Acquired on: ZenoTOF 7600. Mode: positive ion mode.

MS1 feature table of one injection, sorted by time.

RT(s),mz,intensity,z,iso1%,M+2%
317,1160.457,2.6e2,-,-,-
317,785.366,2.2e2,-,-,-
317,887.352,4.5e2,-,-,-
317,521.138,3.9e2,-,-,-
317,1077.282,3.9e2,-,-,-
317,793.949,2.5e2,-,-,-
317,1356.357,2.4e2,-,-,-
317,837.999,4.6e2,-,-,-
317,838.389,2.6e2,-,-,-
318,838.221,5.2e2,-,-,-
318,1077.210,3.0e2,-,-,-
318,794.265,2.8e2,-,-,-
318,746.198,2.7e2,-,-,-
318,1077.638,2.0e2,-,-,-
318,932.433,3.6e2,2,105,-
318,887.645,3.5e2,-,-,-
318,1005.531,3.3e2,-,-,-
318,754.501,3.2e2,-,-,-
318,785.841,3.2e2,-,-,-
318,887.176,2.1e2,-,-,-
318,887.529,4.9e2,-,-,-
318,1243.408,4.4e2,-,-,-
318,746.246,4.4e2,-,-,-
318,1159.841,3.8e2,-,-,-
318,942.563,3.0e2,-,-,-
318,838.332,2.9e2,-,-,-
318,1371.178,1.8e2,-,-,-
318,1147.219,4.8e2,-,-,-
318,746.297,3.8e2,-,-,-
318,994.929,3.8e2,-,-,-
318,1492.089,3.3e2,-,-,-
318,1256.830,2.8e2,-,-,-
318,829.440,2.5e2,-,-,-
318,887.292,3.9e2,-,-,-
318,887.470,3.5e2,-,-,-
318,838.055,3.4e2,-,-,-
318,878.114,3.3e2,-,-,-
318,785.787,2.8e2,-,-,-
318,1005.732,2.7e2,-,-,-
318,1076.925,2.6e2,-,-,-
318,1243.575,2.2e2,-,-,-
318,942.811,5.7e2,-,-,-
318,785.681,5.0e2,-,-,-
318,785.734,4.9e2,-,-,-
318,794.051,3.3e2,-,-,-
318,746.396,3.0e2,-,-,-
318,838.443,1.9e2,-,-,-
318,942.938,5.9e2,-,-,-
318,878.054,5.1e2,-,-,-
318,942.874,5.0e2,-,-,-
318,1065.636,4.6e2,-,-,-
318,942.684,4.5e2,-,-,-
318,1065.921,3.4e2,-,-,-
318,932.997,2.5e2,-,-,-
319,887.412,5.5e2,-,-,-
319,1370.174,4.2e2,-,-,-
319,1256.245,4.1e2,-,-,-
319,1490.586,4.0e2,-,-,-
319,1065.205,2.9e2,-,-,-
319,754.398,2.3e2,-,-,-
319,1159.305,2.2e2,-,-,-
319,994.662,7.4e2,-,-,-
319,1005.599,4.5e2,-,-,-
319,1159.764,3.4e2,-,-,-
319,1256.329,3.4e2,-,-,-
319,1077.282,3.2e2,-,-,-
319,838.500,1.7e2,-,-,-
319,1656.092,4.9e2,-,-,-
319,838.165,4.2e2,-,-,-
319,995.062,3.3e2,-,-,-
319,878.232,1.9e2,-,-,-
319,887.469,5.5e2,-,-,-
319,1242.406,4.8e2,-,-,-
319,1256.159,3.9e2,-,-,-
319,1065.349,3.4e2,-,-,-
319,1255.907,3.2e2,-,-,-
319,828.941,2.9e2,2,81,-
319,1508.494,1.7e2,-,-,-
319,785.627,7.0e2,-,-,-
319,829.331,5.4e2,-,-,-
319,1159.919,5.1e2,-,-,-
319,1243.073,4.8e2,-,-,-
319,994.527,4.6e2,-,-,-
319,838.277,3.7e2,-,-,-
319,1159.607,3.3e2,-,-,-
319,1242.240,2.3e2,-,-,-
319,1243.575,1.8e2,-,-,-
319,829.387,6.9e2,-,-,-
319,794.211,2.9e2,-,-,-
319,1005.399,2.5e2,-,-,-
319,994.462,2.0e2,-,-,-
320,887.352,3.8e2,-,-,-
320,828.883,3.3e2,-,-,-
320,794.370,1.9e2,-,-,-
320,793.948,6.0e2,-,-,-
320,794.107,3.7e2,-,-,-
320,794.052,3.5e2,-,-,-
320,1077.139,2.4e2,-,-,-
320,669.177,2.3e2,-,-,-
320,995.129,2.3e2,-,-,-
